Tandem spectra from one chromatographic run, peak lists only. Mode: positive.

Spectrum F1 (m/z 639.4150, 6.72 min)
High (over 40%): m/z 639.4133
Mid (10 to 40%): m/z 157.0153, 245.1430, 252.2737, 316.0456, 361.2207, 365.0968, 413.2793, 472.8441, 528.7245, 578.7947
Low (up to 10%): m/z 366.8710, 370.8806, 392.8556, 433.8433, 478.3344, 530.3961, 583.1024

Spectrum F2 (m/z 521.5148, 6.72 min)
High (over 40%): m/z 356.2789, 380.3574, 396.0097, 398.1750, 420.7450, 432.8117, 432.8738, 433.9883, 434.5316, 441.1613, 442.4999, 451.5107, 468.3024, 476.2648, 480.4680, 498.4948, 500.9910, 508.0046

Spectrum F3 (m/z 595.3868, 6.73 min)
High (over 40%): m/z 595.3906
Mid (10 to 40%): m/z 185.0898, 434.4819, 448.8104, 497.0166
Low (up to 10%): m/z 200.0727, 242.0399, 288.9395, 340.8746, 386.8630, 406.8593, 416.5061, 420.2063, 462.3308, 469.7938, 472.8182, 495.8016, 526.2791

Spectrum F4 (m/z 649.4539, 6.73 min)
High (over 40%): m/z 649.4595
Mid (10 to 40%): m/z 152.0574, 204.0958, 265.9615, 315.8758, 352.8836, 422.0891, 449.0718, 478.3475, 506.4672, 513.7670, 534.8007, 535.1368, 543.7667, 554.7789, 574.7939, 580.8842, 635.4068

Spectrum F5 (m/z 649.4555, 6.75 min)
High (over 40%): m/z 649.4578
Mid (10 to 40%): m/z 526.7403, 559.2222
Low (up to 10%): m/z 226.9532, 262.9226, 264.9660, 336.1255, 356.8689, 388.8816, 427.8372, 466.8178, 477.2382, 486.8027, 488.8335, 496.7548, 532.8190, 546.2105, 551.4464

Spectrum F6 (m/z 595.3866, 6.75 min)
High (over 40%): m/z 595.3892
Mid (10 to 40%): m/z 159.0417, 160.0120, 185.9790, 442.8140, 448.7809, 469.1556, 499.9270, 503.9890, 526.2654, 539.2513
Low (up to 10%): m/z 271.8817, 324.8953, 362.8831, 456.8228, 473.3419, 494.3979, 527.3022

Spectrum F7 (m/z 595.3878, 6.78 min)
High (over 40%): m/z 595.3859
Mid (10 to 40%): m/z 159.1170, 327.2348, 360.8577, 368.8253, 389.9066, 420.2675, 438.2026, 438.8069, 460.8557, 475.3141, 490.8641, 502.8102, 517.4365, 531.1573, 536.8047, 538.7523, 581.2536

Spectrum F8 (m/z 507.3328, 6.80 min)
High (over 40%): m/z 507.3337
Mid (10 to 40%): m/z 110.0743, 243.1342, 254.2786, 265.2674, 292.0704, 338.9153, 343.8315, 352.8766, 366.8786, 368.8864, 370.8820, 378.1289, 380.0431, 414.8462, 428.8502, 446.8477, 484.0096

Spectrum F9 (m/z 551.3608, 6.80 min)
High (over 40%): m/z 551.3629
Mid (10 to 40%): m/z 115.9620, 141.1458, 202.9629, 297.1430, 331.2214, 342.3165, 382.8222, 392.8358, 427.0551, 432.8282, 442.4874, 476.2170, 478.3562, 494.3049, 502.4621, 523.3019, 536.7863

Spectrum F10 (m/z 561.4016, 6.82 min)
High (over 40%): m/z 307.2205, 319.2521, 350.1523, 370.8921, 382.0788, 385.1699, 386.4677, 396.8537, 406.8754, 408.8368, 412.9233, 426.8454, 445.2169, 447.8833, 472.3509, 507.9867, 526.3430, 532.0199

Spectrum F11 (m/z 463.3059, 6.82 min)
High (over 40%): m/z 463.3044
Mid (10 to 40%): m/z 186.0936, 223.0960, 234.8947, 314.8474, 340.9040, 341.2458, 356.0273, 357.2111, 375.8760, 390.8818, 396.1562, 397.1828, 414.8465, 419.1788, 431.9964, 433.1867, 442.8433

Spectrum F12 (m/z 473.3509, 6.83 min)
High (over 40%): m/z 473.3480
Low (up to 10%): m/z 151.0700, 224.9070, 289.8875, 310.9117, 328.6548, 331.2250, 333.0821, 356.8727, 358.9058, 373.0378, 385.8420, 405.1705, 414.8465, 425.2679, 428.7471, 428.9243, 447.8481

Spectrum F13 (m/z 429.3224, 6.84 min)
High (over 40%): m/z 429.3242
Mid (10 to 40%): m/z 295.2010, 329.3659, 368.8391
Low (up to 10%): m/z 125.0043, 169.0299, 174.1509, 222.8969, 276.8396, 297.2700, 312.9001, 316.8493, 321.1788, 342.8101, 374.0417, 385.1895, 387.8383, 390.8660

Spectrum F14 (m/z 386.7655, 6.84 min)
High (over 40%): m/z 157.0177, 235.1723, 237.0684, 260.9128, 295.1979, 298.1938, 300.8735, 300.9494, 313.2083, 327.9156, 329.8393, 331.2188, 385.1778
Mid (10 to 40%): m/z 166.9406, 194.9377, 283.9008, 311.3400, 347.8694

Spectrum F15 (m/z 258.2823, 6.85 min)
High (over 40%): m/z 116.9370, 200.9276, 216.9353, 218.9410, 221.9471, 234.9433, 236.9486, 242.9139, 254.9562
Mid (10 to 40%): m/z 105.0670, 115.9706, 157.8993, 212.9162, 222.9207, 223.9344, 232.9466, 249.0535, 250.8942

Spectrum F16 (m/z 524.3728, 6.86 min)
High (over 40%): m/z 184.0752
Mid (10 to 40%): m/z 104.1072, 522.6024
Low (up to 10%): m/z 124.9398, 124.9999, 185.0761, 318.8737, 342.8322, 405.0108, 428.3269, 439.9457, 452.1558, 470.2770, 476.9513, 506.3683, 522.2963, 522.3312, 524.3768

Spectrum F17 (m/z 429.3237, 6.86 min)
High (over 40%): m/z 429.3198
Mid (10 to 40%): m/z 162.9441, 174.1473, 274.9025, 282.1631, 295.1962, 310.9095, 313.2081, 324.3245, 331.2143, 333.8235, 353.0369, 367.1951, 376.8683, 377.3746, 386.8943, 389.3644, 417.8231

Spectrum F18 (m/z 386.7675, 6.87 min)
High (over 40%): m/z 266.9394, 280.9542, 295.1925, 308.9251, 313.2123, 320.8793, 331.2149, 385.1816
Mid (10 to 40%): m/z 283.2674, 292.9179, 294.9071, 311.1363, 313.1285, 313.9158, 314.8721, 316.8847, 328.2148, 385.2168

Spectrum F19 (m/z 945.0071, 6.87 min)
High (over 40%): m/z 186.0767, 211.0950, 320.1453, 466.3019, 580.8362, 592.9182, 688.8183, 703.1886, 792.7496, 796.5646, 816.6579, 824.1653, 825.6973, 828.6450, 835.5685, 850.8888, 887.6418, 945.0052

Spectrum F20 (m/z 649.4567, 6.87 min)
High (over 40%): m/z 649.4584
Mid (10 to 40%): m/z 104.1043, 118.0912, 184.0651, 207.2095, 306.2411, 478.3388, 502.7878, 505.7643, 520.2833, 532.8327, 542.4124, 556.8011, 589.7918, 594.7458, 599.0400, 607.3198, 637.1036

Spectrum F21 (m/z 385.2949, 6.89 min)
High (over 40%): m/z 385.2954
Mid (10 to 40%): m/z 127.0105, 140.0367, 180.9624, 185.9953, 243.8702, 244.9249, 260.9128, 271.1406, 299.8594, 307.9360, 317.2072, 318.8966, 318.9393, 324.3339, 324.3753, 329.3948, 331.2166

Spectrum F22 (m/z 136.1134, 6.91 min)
High (over 40%): m/z 97.9597, 106.0678, 107.0737, 119.0773, 120.0839, 120.9438, 121.0899, 121.1451, 124.9732, 133.9757, 136.1118
Mid (10 to 40%): m/z 88.9524, 116.9413, 134.0518, 134.0679, 134.1071

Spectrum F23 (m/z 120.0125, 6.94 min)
High (over 40%): m/z 106.0642
Mid (10 to 40%): m/z 97.9952, 107.0737
Low (up to 10%): m/z 115.7842

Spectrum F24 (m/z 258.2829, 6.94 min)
High (over 40%): m/z 115.9791, 200.9285, 218.9390, 234.9440, 236.9480
Mid (10 to 40%): m/z 96.0233, 133.0788, 140.9213, 158.9263, 161.9260, 170.9423, 182.9139, 210.9216, 216.9260, 219.9355, 221.9323, 228.9875, 235.9451

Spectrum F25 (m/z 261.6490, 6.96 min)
High (over 40%): m/z 200.9273, 236.9500
Mid (10 to 40%): m/z 93.0695, 131.0069, 143.9974, 164.9204, 186.9029, 193.8943, 197.9418, 198.9764, 203.1396, 206.9317, 216.9441, 218.9319, 220.9370, 237.9517, 244.9280, 254.9544

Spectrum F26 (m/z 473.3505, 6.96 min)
High (over 40%): m/z 473.3511
Low (up to 10%): m/z 137.1362, 200.9520, 242.9294, 279.2455, 281.1711, 292.9023, 314.2085, 318.8718, 341.9005, 345.2057, 352.9247, 355.0591, 394.1188, 394.8486, 403.8342, 403.8782, 405.1991

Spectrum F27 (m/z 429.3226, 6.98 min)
High (over 40%): m/z 429.3210
Mid (10 to 40%): m/z 163.0193, 311.2972, 313.2100
Low (up to 10%): m/z 104.1104, 162.9482, 190.9487, 194.1050, 216.9910, 240.0192, 241.0409, 274.9355, 320.1987, 321.2109, 336.2314, 347.1831, 353.2314, 406.2534

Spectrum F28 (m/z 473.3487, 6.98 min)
High (over 40%): m/z 473.3517
Mid (10 to 40%): m/z 113.0064, 115.0188, 200.8702, 290.9525, 292.8941, 333.1293, 343.4146, 348.8662, 370.8730, 378.8452, 392.4139, 398.8345, 410.1819, 415.2155, 429.8687, 431.8434, 443.1826

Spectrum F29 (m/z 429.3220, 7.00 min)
High (over 40%): m/z 295.1980, 311.2975, 429.3228
Mid (10 to 40%): m/z 136.9336, 198.9848, 256.8907, 275.1699, 296.2004, 312.3013, 312.8799, 313.2108, 324.0349, 330.0272, 331.2437, 335.8775, 339.2306, 378.3572, 396.8609

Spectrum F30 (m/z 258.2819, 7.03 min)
High (over 40%): m/z 145.0166, 176.8947, 195.9895, 198.9207, 199.9208, 200.9261, 201.9222, 203.9167, 212.9268, 216.9365, 218.9343, 222.8910, 222.9237, 230.9462, 233.9471, 234.9430, 235.9451, 240.9575

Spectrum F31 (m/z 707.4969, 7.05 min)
High (over 40%): m/z 707.5037
Mid (10 to 40%): m/z 149.1340, 184.0751, 488.8511, 500.7639, 501.2584, 522.8013, 549.8026, 568.8074, 579.9780, 682.7206
Low (up to 10%): m/z 340.9885, 386.1900, 433.8433, 510.7760, 545.8245, 631.7349, 663.0725

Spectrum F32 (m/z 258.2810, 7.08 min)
High (over 40%): m/z 200.9270, 218.9399, 236.9489
Mid (10 to 40%): m/z 96.9950, 134.9399, 145.9215, 163.0981, 192.9422, 193.9386, 198.9210, 201.9265, 204.9183, 214.9350, 230.9341, 237.9456, 252.9522, 254.9748, 256.2975

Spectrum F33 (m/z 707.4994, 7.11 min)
High (over 40%): m/z 184.0759, 280.2774, 456.7973, 486.7939, 522.8286, 624.8508, 627.7445, 629.7556, 707.5021
Mid (10 to 40%): m/z 149.1365, 264.9466, 361.3153, 414.2711, 428.8584, 478.3605, 578.7516, 621.2542, 704.4029

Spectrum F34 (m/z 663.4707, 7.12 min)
High (over 40%): m/z 663.4724
Mid (10 to 40%): m/z 297.2288, 366.8710, 380.8311, 390.9093, 401.9327, 429.2294, 456.8271, 469.8110, 507.7938, 521.4052, 523.4783, 530.7766, 569.7239, 582.8237, 596.7966, 643.1711, 659.7048

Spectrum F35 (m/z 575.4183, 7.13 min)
High (over 40%): m/z 575.4187
Low (up to 10%): m/z 109.1014, 195.0989, 304.9121, 309.1911, 371.8433, 376.8799, 419.8759, 427.3390, 432.8578, 439.3365, 454.8414, 464.8119, 481.7530, 487.2385, 506.8346, 528.8023, 530.8500

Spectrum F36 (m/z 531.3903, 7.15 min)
High (over 40%): m/z 531.3927
Low (up to 10%): m/z 111.0432, 135.0051, 171.0099, 219.8411, 325.3192, 328.3085, 370.8998, 371.0723, 373.9608, 395.8275, 414.7330, 436.8829, 442.8349, 452.7866, 453.9858, 487.3474, 506.8301

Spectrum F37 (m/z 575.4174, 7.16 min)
High (over 40%): m/z 575.4183
Low (up to 10%): m/z 138.0514, 150.9771, 184.0756, 264.2635, 300.8942, 301.1359, 366.1204, 387.8618, 390.9054, 427.3348, 429.8192, 430.1577, 434.8511, 436.8247, 449.2490, 483.1562, 511.1494

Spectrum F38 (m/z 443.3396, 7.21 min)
High (over 40%): m/z 443.3377
Low (up to 10%): m/z 169.1076, 258.9395, 279.9610, 295.8237, 312.8377, 316.8832, 322.9003, 334.1581, 339.2195, 344.3262, 355.8133, 359.1886, 362.8528, 369.9307, 399.9402, 400.9398, 414.8303

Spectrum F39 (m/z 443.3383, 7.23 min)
High (over 40%): m/z 443.3401
Low (up to 10%): m/z 104.1110, 180.9597, 194.9349, 288.1890, 293.3234, 324.9132, 339.2308, 341.2164, 344.9395, 357.2465, 364.4240, 366.3908, 366.8862, 369.2104, 380.3652, 382.8689, 400.8442

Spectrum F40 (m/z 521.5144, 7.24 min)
High (over 40%): m/z 279.1268, 359.9849, 360.8879, 400.3503, 403.3504, 437.3198, 438.4484, 446.3136, 451.4494, 451.5145, 480.5220, 480.9889, 484.2417, 489.9914, 507.4979, 508.0271, 518.3649, 519.8431

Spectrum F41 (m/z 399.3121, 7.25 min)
High (over 40%): m/z 399.3119
Mid (10 to 40%): m/z 109.1023, 159.0518, 162.9492, 163.0163, 165.1582, 184.0725, 201.0056, 291.8868, 321.2187, 339.2216, 342.8690, 357.2363
Low (up to 10%): m/z 191.0257, 217.0984, 220.0890, 240.1056, 360.8835

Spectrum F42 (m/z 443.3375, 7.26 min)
High (over 40%): m/z 443.3362
Mid (10 to 40%): m/z 232.0636, 311.2065, 331.2395, 342.2502, 431.1902
Low (up to 10%): m/z 111.0831, 264.1794, 284.1322, 304.3459, 320.2130, 331.2127, 332.2291, 342.8948, 397.9646, 401.4142, 417.8312, 439.5034

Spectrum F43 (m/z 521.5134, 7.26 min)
High (over 40%): m/z 252.0651, 295.1965, 348.9914, 352.8836, 388.8620, 441.8262, 442.4769, 450.8575, 451.4962, 451.9992, 463.5084, 481.8142, 498.5085, 498.9930, 499.0685, 503.3815, 505.7956, 507.5049

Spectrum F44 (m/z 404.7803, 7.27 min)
High (over 40%): m/z 313.2060
Mid (10 to 40%): m/z 109.1044, 149.1365, 210.9707, 265.1346, 292.8991, 295.1974, 314.2075, 331.2187, 339.2341, 344.0124, 350.8677, 355.2563, 355.8546, 358.3970, 364.2530, 370.8960, 385.2871

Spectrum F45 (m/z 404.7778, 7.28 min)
High (over 40%): m/z 313.2085, 314.2076, 331.2165
Mid (10 to 40%): m/z 184.0759, 214.9233, 262.1519, 292.9033, 295.2017, 296.1935, 297.2117, 302.6816, 339.2415, 350.3646, 354.2334, 355.2541, 364.7699, 368.3783, 385.2791

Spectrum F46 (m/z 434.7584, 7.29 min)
High (over 40%): m/z 195.9755, 207.9809, 259.2246, 290.0875, 290.9016, 299.9008, 304.0613, 311.1714, 312.9222, 313.2135, 318.8789, 331.2205, 332.1203, 364.2682, 375.1741, 380.3458, 412.8061, 432.2902

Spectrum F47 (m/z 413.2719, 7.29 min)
High (over 40%): m/z 95.0862, 155.1827, 209.0844, 293.8827, 295.1957, 307.8592, 316.8496, 326.3390, 331.2163, 332.9005, 336.8721, 337.2083, 344.9765, 345.2057, 348.8680, 356.2376, 368.8964, 370.8800

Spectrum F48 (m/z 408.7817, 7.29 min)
High (over 40%): m/z 295.2018, 313.2050, 331.2185
Mid (10 to 40%): m/z 146.9812, 159.0568, 185.0817, 268.1438, 268.9167, 313.2479, 335.2176, 337.3636, 341.2421, 355.2504, 365.1919, 367.2599, 368.8913, 369.1885, 407.2220

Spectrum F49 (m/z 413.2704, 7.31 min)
High (over 40%): m/z 154.9398, 162.9558, 164.0195, 184.0732, 295.1874, 313.2086, 316.8548, 317.8470, 323.2687, 327.9012, 333.8599, 334.8643, 339.2196, 352.8707, 357.8358, 370.8816, 376.8413, 388.8894

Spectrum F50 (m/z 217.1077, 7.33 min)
High (over 40%): m/z 116.9306, 116.9693, 127.9092, 167.0229, 170.9787, 172.8863, 179.9705, 194.9044, 200.9464, 212.9206
Mid (10 to 40%): m/z 97.9932, 140.1074, 198.0006

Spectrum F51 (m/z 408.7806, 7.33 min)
High (over 40%): m/z 295.1986, 296.1991, 313.2113, 331.2174, 339.2235, 365.2641
Mid (10 to 40%): m/z 139.0118, 163.0168, 244.0287, 277.0946, 314.2075, 315.2041, 321.9747, 328.9002, 332.2183, 361.2321, 370.8892, 371.2755

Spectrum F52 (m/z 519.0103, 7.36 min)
High (over 40%): m/z 184.0732, 265.1961, 299.1671, 310.1016, 357.1322, 404.4904, 424.4721, 439.8497, 442.8601, 454.8450, 456.8271, 460.4969, 464.7861, 479.3274, 497.7933, 498.4774, 499.0241, 507.5114

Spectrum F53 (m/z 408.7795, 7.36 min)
High (over 40%): m/z 295.1990, 313.2067, 331.2192
Mid (10 to 40%): m/z 136.9359, 163.0206, 168.9730, 238.0162, 240.0408, 313.3695, 314.2090, 317.2036, 325.2110, 332.2221, 332.3380, 365.2717, 368.9247, 374.2419, 398.8624

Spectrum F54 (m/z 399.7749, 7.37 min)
High (over 40%): m/z 321.2174, 339.2200
Mid (10 to 40%): m/z 95.0856, 181.0293, 240.0254, 243.0690, 260.9192, 295.1920, 313.2052, 319.3802, 321.3821, 322.2159, 325.1213, 331.9172, 332.6827, 340.2209, 358.2388, 367.2065

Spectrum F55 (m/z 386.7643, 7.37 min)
High (over 40%): m/z 295.1960, 299.9077, 313.2086, 331.2195, 341.1796
Mid (10 to 40%): m/z 125.0021, 194.9127, 245.1523, 267.2744, 306.9101, 309.0021, 315.9112, 328.3914, 331.1743, 336.8995, 347.2684, 347.8880, 373.7723

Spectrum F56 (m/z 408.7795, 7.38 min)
High (over 40%): m/z 295.1960, 313.2092, 331.2207
Mid (10 to 40%): m/z 209.0816, 268.1536, 269.9196, 282.9961, 314.2085, 317.2051, 322.8752, 332.2253, 334.8570, 355.7519, 364.2151, 364.2531, 364.6672, 376.8606, 388.9076

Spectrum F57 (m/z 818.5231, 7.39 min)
High (over 40%): m/z 184.0769, 185.0736, 478.3363, 481.3600, 563.3054, 613.3033, 654.9034, 668.3975, 670.2408, 818.5298
Mid (10 to 40%): m/z 124.9999, 461.6764, 479.3357, 551.5099, 610.7038, 632.8659, 653.4883, 710.7450

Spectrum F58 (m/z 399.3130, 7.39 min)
High (over 40%): m/z 339.2232, 399.3116
Mid (10 to 40%): m/z 127.1159, 163.0159, 169.0429, 193.0583, 224.0502, 224.1093, 295.1961, 296.2062, 313.2053, 317.3454, 321.2101, 323.8952, 329.9007, 331.2162, 340.2315, 355.2241

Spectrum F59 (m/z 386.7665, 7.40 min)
High (over 40%): m/z 260.9321, 295.1988, 296.9373, 313.2077, 331.2213, 332.2225, 339.8612, 346.8865, 349.8693, 364.2567
Mid (10 to 40%): m/z 104.1064, 164.0220, 178.1675, 184.0747, 296.2004, 322.8824, 353.8975, 355.2641

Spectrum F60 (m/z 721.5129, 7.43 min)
High (over 40%): m/z 184.0756, 721.5149
Mid (10 to 40%): m/z 158.9639, 242.9263, 264.2830, 337.2722, 389.3134, 487.3605, 504.6147, 531.8180, 558.8129, 590.7783, 605.5555, 612.7466, 627.5201, 640.7558, 647.8635, 660.7480

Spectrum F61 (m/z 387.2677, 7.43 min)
High (over 40%): m/z 257.1715, 313.2110, 314.2085, 331.2213, 346.9310, 355.8702
Mid (10 to 40%): m/z 146.0970, 163.0193, 203.0820, 281.0042, 295.1974, 297.0367, 330.9317, 364.2571, 364.3252, 364.7622, 375.7642, 385.1777

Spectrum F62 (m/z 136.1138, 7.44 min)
High (over 40%): m/z 94.0656, 118.0654, 120.0824, 121.0892, 134.0979
Mid (10 to 40%): m/z 93.0703, 105.0426, 105.9461, 106.0645, 107.0737, 116.0070, 122.0918
Low (up to 10%): m/z 116.9349

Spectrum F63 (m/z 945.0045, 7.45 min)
High (over 40%): m/z 202.0849, 698.4732, 705.7241, 732.9344, 760.8241, 790.4930, 806.1476, 807.2668, 823.6512, 824.5425, 830.6973, 835.7929, 841.1465, 841.6719, 889.6590, 927.5222, 931.3810, 945.0055

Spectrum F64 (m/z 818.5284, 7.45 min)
High (over 40%): m/z 184.0765
Mid (10 to 40%): m/z 107.9714, 197.0804, 382.3123, 478.3351, 553.7997, 562.3027, 644.0193, 666.4130, 733.0314, 733.6404, 739.7606, 755.5032, 760.4454, 774.5045, 782.5563, 812.7554, 815.3504

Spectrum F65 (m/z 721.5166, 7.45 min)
High (over 40%): m/z 184.0733
Mid (10 to 40%): m/z 107.9672, 192.9505, 224.9429, 334.2891, 337.2832, 357.1660, 367.9239, 494.8006, 503.2922, 524.7598, 566.1998, 573.9213, 583.5061, 587.8698, 603.2803, 624.7911, 721.5113

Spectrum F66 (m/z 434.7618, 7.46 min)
High (over 40%): m/z 295.1996, 307.0392, 313.2084, 331.2207
Mid (10 to 40%): m/z 172.0604, 229.0809, 284.1758, 301.9342, 314.2120, 337.2028, 337.3855, 339.2327, 354.8341, 376.8490, 382.0166, 412.3170, 413.8135, 415.1709

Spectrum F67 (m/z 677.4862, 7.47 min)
High (over 40%): m/z 677.4882
Mid (10 to 40%): m/z 184.0741, 257.1077, 262.2550, 264.9402, 300.8942, 379.2675, 427.8287, 446.8520, 450.8280, 460.3261, 460.8429, 507.3051, 568.7742, 571.7160, 580.3807, 592.4095, 632.3303

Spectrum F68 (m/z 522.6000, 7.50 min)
High (over 40%): m/z 522.6036
Mid (10 to 40%): m/z 121.1012, 149.1389, 277.1311, 313.0912, 314.2121, 331.2404, 336.1657, 361.8754, 362.1973, 364.2379, 388.8345, 398.1313, 403.9382, 418.8367, 419.2767, 421.8398, 457.9678

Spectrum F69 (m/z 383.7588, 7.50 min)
High (over 40%): m/z 220.9934, 235.0991, 252.9316, 266.2018, 284.9500, 295.2014, 300.8770, 302.8998, 310.2593, 311.6666, 313.2064, 314.2156, 323.9167, 331.2220, 348.9951, 355.7870, 364.2617, 373.7761

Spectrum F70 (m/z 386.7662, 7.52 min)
High (over 40%): m/z 295.2010, 313.2074, 331.2206, 332.2162
Mid (10 to 40%): m/z 64.0464, 163.0193, 180.0773, 198.9708, 213.1124, 288.9192, 296.1867, 303.1874, 311.1469, 328.8893, 334.8970, 344.8730, 364.2603, 364.7622

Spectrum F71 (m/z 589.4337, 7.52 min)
High (over 40%): m/z 589.4359
Mid (10 to 40%): m/z 233.0834, 390.8609
Low (up to 10%): m/z 135.0028, 239.0921, 259.1637, 309.0616, 349.1959, 351.9758, 371.3637, 374.3034, 440.7935, 442.3032, 449.8524, 479.3448, 480.8187, 504.8293, 511.0640

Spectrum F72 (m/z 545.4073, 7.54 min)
High (over 40%): m/z 545.4061
Mid (10 to 40%): m/z 300.9287, 395.9859, 446.8351, 478.3388
Low (up to 10%): m/z 219.1777, 244.9841, 247.1350, 258.9075, 271.1196, 291.1053, 313.2004, 413.1256, 415.2398, 415.8687, 422.8254, 482.8457, 497.2961

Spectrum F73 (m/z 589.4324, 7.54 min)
High (over 40%): m/z 589.4345
Mid (10 to 40%): m/z 104.1064, 123.0384, 135.1138, 242.9387, 321.1324, 324.8702, 330.1104, 331.2172, 356.8915, 425.3131, 432.8490, 438.8402, 480.2777, 484.7192, 499.1841, 543.2239, 547.1133

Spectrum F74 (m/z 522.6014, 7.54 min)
High (over 40%): m/z 522.6014
Mid (10 to 40%): m/z 104.1003, 242.9294, 297.9979, 306.8613, 313.2072, 314.2085, 319.8819, 344.1785, 411.3557, 425.1243, 451.5043
Low (up to 10%): m/z 123.0384, 284.9211, 308.8972, 418.8163, 420.9818, 493.8228

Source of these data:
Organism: Homo sapiens
Instrument: maXis
Method: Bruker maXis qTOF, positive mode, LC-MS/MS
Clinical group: cystic fibrosis
Material: sputum
Extract: ethyl acetate then methanol
Data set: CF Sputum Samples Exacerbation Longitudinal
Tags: cystic fibrosis, sputum
